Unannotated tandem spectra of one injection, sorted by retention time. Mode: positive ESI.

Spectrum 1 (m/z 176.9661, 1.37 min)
**Abundant [over 50%]** 101.0032 137.0014 146.0076
**Less abundant [10 to 50%]** 97.9941 107.0002 116.0051 117.0069 125.0122 148.0036
**Low abundance [up to 10%]** 98.9916 107.9976 132.0013 137.9991 147.0028

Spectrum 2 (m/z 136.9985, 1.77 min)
**Abundant [over 50%]** 97.9948 116.0049
**Less abundant [10 to 50%]** 106.9994
**Low abundance [up to 10%]** 64.0234 77.9853 89.9836 90.9850 97.9076 109.0126 118.0114 125.0207 133.0323 134.9802 135.0515

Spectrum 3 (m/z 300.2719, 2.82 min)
**Abundant [over 50%]** 140.1441 162.9727 209.1508 257.2479 263.7349
**Less abundant [10 to 50%]** 127.9402 205.0502 221.1296 221.9353 232.0722 235.1667 243.0649 264.2344 283.6932

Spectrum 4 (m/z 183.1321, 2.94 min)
**Abundant [over 50%]** 183.1351
**Less abundant [10 to 50%]** 97.9697 141.9601
**Low abundance [up to 10%]** 97.9895 103.0048 105.0677 110.9807 114.9562 127.0934 133.9772 140.0521 145.1038 156.1377 163.1135

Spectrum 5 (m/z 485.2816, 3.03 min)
**Abundant [over 50%]** 413.2657 470.2838
**Less abundant [10 to 50%]** 215.1425 263.1756 274.0789 309.0012 319.2543 393.2608 411.0228 413.3096 427.6818 466.3251 467.2216 483.1288

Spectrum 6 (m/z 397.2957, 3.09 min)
**Abundant [over 50%]** 138.0926 170.1221 181.1118 209.1459 223.1053 250.1499 266.8954 275.1347 308.1628 310.9604 323.0995 364.8542 385.1972 395.2103

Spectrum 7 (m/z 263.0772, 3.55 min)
**Abundant [over 50%]** 263.0805
**Less abundant [10 to 50%]** 235.0866 261.1296
**Low abundance [up to 10%]** 60.9403 170.0144 195.0558 202.0333 208.0821 208.8291 219.0896 220.0745 235.1597 248.2960 260.2391

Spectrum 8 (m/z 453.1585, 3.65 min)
**Abundant [over 50%]** 123.9315 162.1540 193.0567 214.9118 221.8788 262.0628 303.9251 311.1316 319.0479 324.2230 377.2155 392.4795 397.7367 424.8793

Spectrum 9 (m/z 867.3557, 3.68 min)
**Abundant [over 50%]** 453.1667
**Less abundant [10 to 50%]** 454.1697 455.1715
**Low abundance [up to 10%]** 453.2437

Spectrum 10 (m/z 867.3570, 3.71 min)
**Abundant [over 50%]** 453.1672
**Less abundant [10 to 50%]** 454.1695 455.1704
**Low abundance [up to 10%]** 456.1716

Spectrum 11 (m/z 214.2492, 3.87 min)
**Abundant [over 50%]** 214.2515
**Less abundant [10 to 50%]** 121.1007 135.0528
**Low abundance [up to 10%]** 116.0004 119.0900 136.0654 154.0439 163.1130 186.1946 188.0212 189.0869 192.0567 195.0357 198.0235

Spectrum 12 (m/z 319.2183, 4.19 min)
**Abundant [over 50%]** 162.9716 317.2032
**Less abundant [10 to 50%]** 141.1279 168.9908 171.1032 198.9408 199.0531 246.0336 249.0614 255.9169 261.1821 278.2402 285.0118 317.1404

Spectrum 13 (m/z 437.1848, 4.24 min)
**Abundant [over 50%]** 373.1451 414.1518
**Less abundant [10 to 50%]** 252.1711 290.1654 301.2355 329.1221 355.1253 365.2110 371.1795 378.6549 391.1429 397.1497 412.1330 414.0624

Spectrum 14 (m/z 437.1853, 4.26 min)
**Abundant [over 50%]** 214.9149 300.9217 301.1185 349.1228 431.0804
**Less abundant [10 to 50%]** 168.0611 282.9044 350.6751 356.1297 373.1302 379.6668 380.9902 397.0072 435.2835

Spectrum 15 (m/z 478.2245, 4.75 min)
**Abundant [over 50%]** 112.0440 279.1763 280.1980 370.3711 388.1551 397.3046 405.1449 410.1705 423.1627 428.1758 429.0865 444.1895 445.2681 474.5675

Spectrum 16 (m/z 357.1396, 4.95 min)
**Abundant [over 50%]** 173.9844 228.1031 244.9959 257.8474 270.1542 279.1897 287.1298 305.0580 311.1581 312.1618 332.9899 354.3333 355.2329 355.2729

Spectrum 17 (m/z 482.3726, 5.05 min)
**Abundant [over 50%]** 240.9196 274.9265 351.1259 357.1529 359.6533 371.1638 414.9581 415.0635 424.1787 434.3214 446.2682 479.1786 479.2845 480.2303

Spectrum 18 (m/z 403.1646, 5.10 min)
**Abundant [over 50%]** 119.0840 140.0570 144.9603 177.0965 218.0925 232.1184 264.0550 293.2114 308.2921 331.1490 343.0626 343.1805 354.2397 361.0025

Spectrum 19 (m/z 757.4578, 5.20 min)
**Abundant [over 50%]** 158.9671 203.9777 226.9535 245.1238 339.2656 420.2294 432.0524 437.2011 439.2323 441.1580 515.1108 537.6834 618.7407 679.0298

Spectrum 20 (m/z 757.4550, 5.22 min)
**Abundant [over 50%]** 135.0021 241.2536 371.1763 375.2245 406.2924 441.2957 443.4815 589.8060 635.3041 639.9373 675.0059 680.1031 704.4344 755.5445

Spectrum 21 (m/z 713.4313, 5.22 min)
**Abundant [over 50%]** 170.0977 287.1465 361.2405 371.1614 374.1652 463.2347 499.2809 569.7766 571.2977 573.2734 584.7758 616.2132 620.9747 671.3708

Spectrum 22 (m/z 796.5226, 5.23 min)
**Abundant [over 50%]** 155.9603 162.1468 239.0762 274.8179 383.1726 424.8885 459.2072 491.0618 522.7809 590.7827 625.1026 695.4260 714.7824 779.8828

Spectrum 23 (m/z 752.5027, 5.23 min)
**Abundant [over 50%]** 97.0432 177.1300 207.1045 289.1701 622.9550 752.5032
**Less abundant [10 to 50%]** 259.1143 259.1495 278.2231 411.2817 462.8408 518.7980 626.3671 746.7897

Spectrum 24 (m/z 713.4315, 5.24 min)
**Abundant [over 50%]** 121.0640 153.0488 218.0364 265.1522 266.1772 314.9314 345.9064 373.1072 407.1833 422.9871 515.4400 605.1919 621.2424 710.5122

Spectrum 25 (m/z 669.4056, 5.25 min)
**Abundant [over 50%]** 140.0475 212.0859 233.0922 338.2615 359.2159 407.1731 415.7858 546.8865 547.0819 549.1693 572.4540 594.7410 598.8101 630.4027

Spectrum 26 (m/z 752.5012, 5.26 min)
**Abundant [over 50%]** 752.5113
**Less abundant [10 to 50%]** 133.0840 199.0956 249.1059 287.1498 373.1687 494.8262 531.6592 632.7433 648.7623 673.4244 695.1897 738.4818 740.8416

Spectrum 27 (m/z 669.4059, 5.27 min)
**Abundant [over 50%]** 197.0986 199.0929 264.9568 357.1384 490.9428 542.5903 544.1396 550.3033 568.4758 576.8049 584.9202 651.2640 664.9286 665.4603

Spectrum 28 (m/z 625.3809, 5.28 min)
**Abundant [over 50%]** 142.0589 158.9695 200.0995 200.9505 244.1307 265.9566 307.1539 331.1729 375.9728 419.2261 424.9091 522.3443 548.1719 623.2929

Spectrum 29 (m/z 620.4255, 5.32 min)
**Abundant [over 50%]** 221.1508 233.1836 234.1924 307.1437 324.8442 339.2636 366.1442 395.1385 435.1604 483.9308 490.2996 547.0546 589.7919 603.4183

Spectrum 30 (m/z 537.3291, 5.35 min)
**Abundant [over 50%]** 191.0333 199.0961 207.1622 214.0879 279.1805 286.8773 294.1326 361.1844 369.3771 389.2666 423.1681 489.0670 517.3676 534.3774

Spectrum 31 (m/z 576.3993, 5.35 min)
**Abundant [over 50%]** 559.3794
**Less abundant [10 to 50%]** 72.0655 121.0610 197.0794 242.2937 253.1431 288.9338 357.1564 383.2863 409.8711 494.1236 495.6066 528.7871 555.0905

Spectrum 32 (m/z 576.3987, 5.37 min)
**Abundant [over 50%]** 233.1865 559.3767
**Less abundant [10 to 50%]** 121.0684 147.0826 165.0920 182.9941 186.9266 188.0711 243.3074 277.2149 490.0789 547.2264 560.3881 560.6501

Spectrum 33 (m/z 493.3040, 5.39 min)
**Abundant [over 50%]** 140.0569 178.0926 200.0908 220.9316 241.1576 285.1165 330.8214 350.9732 356.8998 407.1831 419.2054 424.1788 440.1891 458.5050

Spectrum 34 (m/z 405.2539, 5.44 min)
**Abundant [over 50%]** 84.8982 171.0646 294.9587 335.7082 379.1437 383.1572 403.1681
**Less abundant [10 to 50%]** 209.1085 267.9433 279.1967 293.1636 334.9210 402.7982 403.3056

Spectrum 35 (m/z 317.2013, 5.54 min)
**Abundant [over 50%]** 131.0861 305.9343 315.2239
**Less abundant [10 to 50%]** 85.9964 106.0943 107.9658 118.8886 189.1205 198.9525 229.9854 274.0562 274.1485 295.0884 299.1981

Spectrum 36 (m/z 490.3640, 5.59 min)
**Abundant [over 50%]** 365.1520 383.1569 384.1546 401.1732 402.1645 403.1532 419.1813 424.1845 425.1876 437.1887 442.1934 443.1963 483.1467
**Less abundant [10 to 50%]** 289.9622

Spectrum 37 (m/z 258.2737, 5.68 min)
**Abundant [over 50%]** 256.2994
**Less abundant [10 to 50%]** 63.0510 86.0186 107.1032 136.9677 142.1158 166.1240 178.9888 179.0900 179.9726 192.9410 194.9948 219.8415 256.2659

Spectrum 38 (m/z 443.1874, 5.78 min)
**Abundant [over 50%]** 365.1458 383.1578 398.2108 401.1703 441.2957
**Less abundant [10 to 50%]** 271.1391 353.0239 372.1822 374.9400 389.0193 397.0203 404.8704 406.1678 417.6758

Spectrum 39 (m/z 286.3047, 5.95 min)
**Abundant [over 50%]** 266.1438 284.2938
**Less abundant [10 to 50%]** 134.9928 187.0872 209.0911 213.1625 224.0188 224.0813 234.7572 252.9812 267.1490 268.2984 274.0267 275.1281

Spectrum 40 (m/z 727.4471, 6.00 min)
**Abundant [over 50%]** 205.0561 226.9487 441.8902 587.2856
**Less abundant [10 to 50%]** 134.9859 135.0044 353.0680 418.8796 431.0432 452.8594 480.1290 507.7160 514.8708 596.2416

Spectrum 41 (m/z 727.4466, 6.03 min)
**Abundant [over 50%]** 171.0668 213.1098 226.9529 270.2507 293.0914 316.1469 339.2096 345.0476 355.0408 420.8485 427.1139 539.2474 619.1944 671.4159

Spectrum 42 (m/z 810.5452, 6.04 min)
**Abundant [over 50%]** 135.0550 200.9586 383.1018 386.9247 391.1836 528.7852 544.5471 676.9138 687.9663 741.7072 766.3411 784.0661 794.3978 810.5497

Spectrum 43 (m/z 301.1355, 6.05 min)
**Abundant [over 50%]** 301.1392
**Less abundant [10 to 50%]** 245.0763
**Low abundance [up to 10%]** 122.0555 175.1408 189.9393 206.0486 213.1358 220.9755 233.1555 239.1833 260.2874 261.0971 279.0961 281.0945

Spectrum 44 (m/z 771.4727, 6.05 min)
**Abundant [over 50%]** 771.4834
**Low abundance [up to 10%]** 158.9641 225.0739 371.1584 371.2328 486.8361 487.1084 487.3192 496.0565 615.8165 686.8560 706.0868 706.1661 769.9644

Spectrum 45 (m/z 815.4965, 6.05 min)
**Abundant [over 50%]** 815.5080
**Low abundance [up to 10%]** 128.9528 134.0761 194.9471 262.0369 274.2336 365.2030 495.2324 521.7336 644.2018 718.2378 722.5858 739.9410 776.9935

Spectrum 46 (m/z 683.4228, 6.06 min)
**Abundant [over 50%]** 683.4307
**Low abundance [up to 10%]** 141.1255 221.0436 277.1645 313.1849 360.1549 361.2094 369.2340 383.1639 405.2571 463.0023 557.1530 591.7731 679.7485

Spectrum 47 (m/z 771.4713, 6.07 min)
**Abundant [over 50%]** 132.9908 135.0504 226.9542 249.1338 430.8483 447.0417 451.3269 607.8375 644.9803 645.9106 659.4211 685.3818 718.7184 767.5441

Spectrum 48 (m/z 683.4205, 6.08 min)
**Abundant [over 50%]** 683.4307
**Low abundance [up to 10%]** 156.0645 215.0841 249.0992 338.9458 371.1730 413.4875 521.7976 548.8420 607.7983 638.0345 679.4740 680.3094 680.8442

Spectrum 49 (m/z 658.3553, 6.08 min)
**Abundant [over 50%]** 501.2550
**Less abundant [10 to 50%]** 175.0976 218.1066 226.9567 265.1757 301.1517 345.1753 363.1858 401.2054 407.2095 463.9066 502.2634 545.2762 558.3157

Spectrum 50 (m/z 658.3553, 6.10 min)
**Abundant [over 50%]** 501.2592
**Less abundant [10 to 50%]** 236.1231 301.1537 361.2048 362.2006 363.1880 401.2041 445.2349 463.2438 502.2576 517.2842 558.3168 559.3223 614.3274

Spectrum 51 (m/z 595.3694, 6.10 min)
**Abundant [over 50%]** 184.0887 184.1076 218.0747 239.9417 324.8296 385.2479 388.2889 445.2099 469.2457 475.7872 526.1490 588.0577 592.4188 593.3717

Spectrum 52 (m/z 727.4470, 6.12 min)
**Abundant [over 50%]** 226.9481 658.3754 659.3696 724.4976 725.5382
**Less abundant [10 to 50%]** 135.0527 219.0540 285.1766 302.2137 442.3079 580.3939 638.5523 671.9264 723.8705

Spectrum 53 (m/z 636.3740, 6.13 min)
**Abundant [over 50%]** 168.1390 196.1322 206.1535 386.2203 634.4346
**Less abundant [10 to 50%]** 96.0789 150.1315 197.1345 214.1441 286.1707 314.1958 457.2849 608.3920 617.4222

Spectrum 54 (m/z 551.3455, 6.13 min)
**Abundant [over 50%]** 551.3521
**Low abundance [up to 10%]** 144.0628 155.0695 214.1161 220.9283 259.1119 275.0787 288.9157 348.9883 437.2706 494.2898 503.7812 507.8272 540.8336

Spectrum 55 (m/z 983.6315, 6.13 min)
**Abundant [over 50%]** 195.0361 226.9451 371.1640 529.8152 559.1938 582.2844 592.9988 659.3217 755.7836 771.1857 854.0239 913.3365 926.5588 928.7227

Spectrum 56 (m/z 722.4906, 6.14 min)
**Abundant [over 50%]** 131.0813 133.1032 165.0942 226.9558 291.2347 301.1318 374.8576 495.8617 583.8750 585.8145 589.3070 635.1373 658.3796 720.3267

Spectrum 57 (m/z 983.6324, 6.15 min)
**Abundant [over 50%]** 983.6465
**Low abundance [up to 10%]** 209.1334 251.0687 301.1346 302.1473 413.8630 515.1172 575.2597 641.4509 856.5596 906.0093 942.6243 944.0362 978.8933

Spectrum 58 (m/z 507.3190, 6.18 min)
**Abundant [over 50%]** 226.9504 231.9938 244.1400 307.0877 309.1277 346.0028 373.1612 396.9047 418.8391 440.1937 463.7661 483.8474 504.3873 505.3985

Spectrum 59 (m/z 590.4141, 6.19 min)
**Abundant [over 50%]** 111.0416 141.0503 177.1182 219.1753 258.2821 259.0983 330.9521 415.7901 504.9309 523.8965 542.8036 574.4194 587.3824 587.8696

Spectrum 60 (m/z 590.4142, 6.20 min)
**Abundant [over 50%]** 135.0901 142.9428 149.0915 158.9672 171.0596 226.9549 243.1214 247.2021 287.1503 301.1432 387.8346 411.7667 515.3730 529.3728

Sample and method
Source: Cyanobacteria
Mass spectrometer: maXis
Preparation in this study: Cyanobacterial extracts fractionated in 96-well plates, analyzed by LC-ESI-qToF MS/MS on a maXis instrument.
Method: LC-ESI-qToF MS/MS, maXis
Study: Cyanobacteria
